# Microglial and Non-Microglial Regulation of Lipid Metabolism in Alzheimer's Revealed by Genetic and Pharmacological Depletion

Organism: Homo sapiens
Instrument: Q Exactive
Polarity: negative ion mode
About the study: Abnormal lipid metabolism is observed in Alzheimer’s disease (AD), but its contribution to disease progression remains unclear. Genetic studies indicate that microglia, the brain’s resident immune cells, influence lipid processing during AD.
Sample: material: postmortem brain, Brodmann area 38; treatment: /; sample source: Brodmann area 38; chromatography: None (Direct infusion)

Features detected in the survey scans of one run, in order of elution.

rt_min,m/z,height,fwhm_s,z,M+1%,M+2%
1.05,821.546,4.0e4,3,-,-,-
1.05,932.468,3.9e4,10,-,-,-
1.05,698.965,3.8e4,5,-,-,-
1.05,914.631,3.8e4,5,-,-,-
1.05,617.365,3.7e4,10,-,-,-
1.05,721.495,3.7e4,12,-,-,-
1.05,869.546,3.6e4,7,-,-,-
1.05,603.267,3.3e4,10,-,-,-
1.05,908.632,3.3e4,6,-,-,-
1.05,854.511,3.0e4,7,-,-,-
1.05,641.344,2.8e4,5,-,-,-
1.05,572.476,2.7e4,2,-,-,-
1.05,854.546,2.6e4,8,-,-,-
1.05,618.372,6.2e4,4,-,-,-
1.05,691.522,5.7e4,15,-,-,-
1.05,740.507,5.4e4,5,-,-,-
1.05,752.554,4.5e4,3,-,-,-
1.05,696.366,4.1e4,15,-,-,-
1.05,887.604,3.6e4,4,-,-,-
1.05,888.474,3.2e4,4,-,-,-
1.05,823.576,3.1e4,8,-,-,-
1.05,993.535,3.0e4,11,-,-,-
1.05,736.292,2.9e4,4,-,-,-
1.06,728.506,3.9e4,5,-,-,-
1.07,603.123,5.9e4,11,-,-,-
1.07,992.915,5.0e4,42,-,-,-
1.07,699.974,5.0e4,10,-,-,-
1.07,786.558,4.3e4,10,-,-,-
1.07,603.507,4.1e4,12,-,-,-
1.07,876.928,4.0e4,10,-,-,-
1.07,629.541,3.6e4,2,-,-,-
1.07,674.394,3.3e4,4,-,-,-
1.07,585.483,3.2e4,4,-,-,-
1.07,893.529,3.2e4,10,-,-,-
1.07,661.540,3.1e4,5,-,-,-
1.07,948.833,2.8e4,9,-,-,-
1.07,752.842,2.7e4,6,-,-,-
1.08,726.939,3.1e4,4,-,-,-
1.08,942.919,3.0e4,5,-,-,-
1.09,870.938,4.8e4,28,-,-,-
1.09,618.875,3.1e4,5,-,-,-
1.09,553.182,3.0e4,7,-,-,-
1.10,617.867,3.2e4,20,-,-,-
1.11,767.558,3.6e4,13,-,-,-
1.11,698.464,3.5e4,10,-,-,-
1.11,581.868,2.7e4,4,-,-,-
1.11,609.283,2.2e4,5,-,-,-
1.11,776.936,2.1e4,3,-,-,-
1.12,792.541,5.3e4,20,-,-,-
1.12,592.860,4.5e4,12,-,-,-
1.12,845.559,4.5e4,7,-,-,-
1.12,908.633,3.9e4,7,-,-,-
1.12,868.943,3.9e4,9,-,-,-
1.12,958.784,3.8e4,15,-,-,-
1.12,658.439,3.4e4,9,-,-,-
1.12,881.492,3.3e4,6,-,-,-
1.12,827.513,2.7e4,10,-,-,-
1.12,852.526,2.7e4,3,-,-,-
1.12,841.528,2.6e4,5,-,-,-
1.13,643.549,3.8e4,12,-,-,-
1.13,900.616,3.1e4,4,-,-,-
1.13,599.523,2.6e4,4,-,-,-
1.15,678.459,4.3e4,10,-,-,-
1.15,885.592,3.2e4,8,-,-,-
1.15,892.479,3.1e4,5,-,-,-
1.15,723.510,3.0e4,5,-,-,-
1.16,921.842,6.6e4,17,-,-,-
1.16,581.366,4.8e4,6,-,-,-
1.16,718.460,2.9e4,6,-,-,-
1.16,768.506,2.8e4,4,-,-,-
1.16,978.543,2.5e4,6,-,-,-
1.17,819.510,6.3e4,6,-,-,-
1.17,722.966,6.0e4,6,-,-,-
1.17,674.395,3.6e4,5,-,-,-
1.17,870.542,3.6e4,4,-,-,-
1.17,644.834,3.5e4,10,-,-,-
1.17,596.351,3.4e4,12,-,-,-
1.17,857.566,3.3e4,7,-,-,-
1.17,914.631,3.3e4,4,-,-,-
1.17,863.613,3.0e4,8,-,-,-
1.17,724.444,2.9e4,3,-,-,-
1.17,804.341,2.8e4,9,-,-,-
1.17,648.382,2.7e4,5,-,-,-
1.17,610.276,2.3e4,4,-,-,-
1.18,607.380,3.5e4,5,-,-,-
1.19,728.505,3.1e4,3,-,-,-
1.19,584.351,2.4e4,13,-,-,-
1.19,887.471,6.7e4,5,-,-,-
1.19,752.004,6.3e4,20,-,-,-
1.19,581.509,4.9e4,6,-,-,-
1.19,560.330,4.9e4,6,-,-,-
1.19,943.532,4.8e4,7,-,-,-
1.19,632.324,4.8e4,3,-,-,-
1.19,702.510,4.7e4,6,-,-,-
1.19,780.523,3.9e4,14,1,78,-
1.19,732.475,3.9e4,4,-,-,-
1.19,782.427,3.0e4,5,-,-,-
1.19,592.305,2.9e4,7,-,-,-
1.19,762.996,2.9e4,4,-,-,-
1.20,777.520,2.8e4,6,-,-,-
1.20,691.313,2.3e4,3,-,-,-
1.22,810.554,4.0e4,30,-,-,-
1.22,707.496,3.2e4,6,-,-,-
1.22,879.493,2.7e4,2,-,-,-
1.22,762.514,2.7e4,6,-,-,-
1.22,852.495,2.5e4,5,-,-,-
1.23,804.548,6.2e4,13,-,-,-
1.23,826.933,5.7e4,19,-,-,-
1.23,880.507,4.1e4,6,-,-,-
1.23,593.281,3.9e4,7,-,-,-
1.23,688.387,3.2e4,5,-,-,-
1.23,768.539,3.0e4,5,-,-,-
1.23,609.283,2.9e4,9,-,-,-
1.23,717.464,2.9e4,3,-,-,-
1.23,950.524,2.9e4,9,-,-,-
1.23,698.966,2.8e4,7,-,-,-
1.23,767.512,2.8e4,6,-,-,-
1.23,872.528,2.6e4,4,-,-,-
1.23,558.310,2.4e4,2,-,-,-
1.23,854.511,2.4e4,3,-,-,-
1.27,970.931,6.4e4,20,-,-,-
1.27,576.783,3.5e4,5,-,-,-
1.27,776.936,3.3e4,12,-,-,-
1.27,852.527,3.1e4,9,-,-,-
1.27,872.834,3.0e4,3,-,-,-
1.27,581.272,2.9e4,14,-,-,-
1.27,594.335,2.8e4,4,-,-,-
1.27,951.527,2.7e4,4,-,-,-
1.27,745.551,2.3e4,6,-,-,-
1.27,846.545,2.2e4,4,-,-,-
1.28,632.324,3.9e4,12,-,-,-
1.28,688.292,2.5e4,9,-,-,-
1.30,760.941,5.9e4,15,-,-,-
1.30,960.927,5.7e4,12,-,-,-
1.30,933.645,5.3e4,9,-,-,-
1.30,882.503,3.3e4,6,-,-,-
1.30,988.836,2.8e4,7,-,-,-
1.30,698.464,2.5e4,10,-,-,-
1.30,592.562,2.4e4,3,-,-,-
1.31,786.558,3.0e4,3,-,-,-
1.31,955.556,2.8e4,7,-,-,-
1.32,851.555,3.8e4,7,-,-,-
1.32,696.474,2.8e4,7,-,-,-
1.32,770.499,2.8e4,5,-,-,-
1.33,699.471,5.5e4,7,-,-,-
1.33,644.834,3.9e4,4,-,-,-
1.33,914.495,3.8e4,7,-,-,-
1.33,793.495,3.7e4,22,-,-,-
1.33,581.868,3.3e4,4,-,-,-
1.33,942.920,2.3e4,3,-,-,-
1.33,760.479,5.2e4,12,-,-,-
1.33,907.526,4.5e4,10,-,-,-
1.33,892.923,4.2e4,16,-,-,-
1.33,968.935,4.0e4,29,-,-,-
1.33,686.851,3.9e4,23,-,-,-
1.33,824.568,3.3e4,9,-,-,-
1.33,821.546,3.3e4,7,-,-,-
1.33,600.251,3.2e4,8,-,-,-
1.33,596.351,3.1e4,10,-,-,-
1.33,759.494,3.0e4,8,-,-,-
1.33,820.558,2.8e4,4,-,-,-
1.33,765.303,2.8e4,8,-,-,-
1.33,802.511,2.7e4,5,-,-,-
1.33,857.566,2.6e4,3,-,-,-
1.34,782.490,5.9e4,10,-,-,-
1.34,893.529,5.0e4,5,-,-,-
1.34,854.511,3.9e4,5,-,-,-
1.34,869.547,3.0e4,17,-,-,-
1.34,854.546,2.6e4,4,-,-,-
1.34,658.439,2.4e4,3,-,-,-
1.34,818.576,2.4e4,4,-,-,-
1.35,747.472,6.4e4,13,-,-,-
1.35,808.563,5.6e4,10,-,-,-
1.35,595.381,5.2e4,9,-,-,-
1.35,718.459,4.5e4,7,-,-,-
1.35,762.996,4.0e4,7,-,-,-
1.35,876.929,3.5e4,20,-,-,-
1.35,743.536,3.3e4,15,-,-,-
1.35,914.631,3.2e4,13,-,-,-
1.35,827.513,3.1e4,8,-,-,-
1.35,698.966,3.0e4,4,-,-,-
1.35,717.520,3.0e4,11,-,-,-
1.35,660.382,2.9e4,8,-,-,-
1.35,981.509,2.8e4,9,-,-,-
1.35,841.528,2.5e4,4,-,-,-
1.37,881.492,2.5e4,12,-,-,-
1.38,938.825,5.1e4,42,-,-,-
1.38,752.549,3.2e4,17,-,-,-
1.38,864.495,3.1e4,13,-,-,-
1.38,849.504,2.8e4,7,-,-,-
1.38,553.182,2.6e4,10,-,-,-
1.38,879.493,2.6e4,7,-,-,-
1.39,560.243,5.9e4,5,-,-,-
1.39,918.826,5.7e4,8,-,-,-
1.39,576.281,5.6e4,3,-,-,-
1.39,562.259,5.1e4,8,-,-,-
1.39,803.556,5.1e4,12,-,-,-
1.39,674.478,4.7e4,38,-,-,-
1.39,595.883,4.3e4,6,-,-,-
1.39,560.330,4.2e4,9,-,-,-
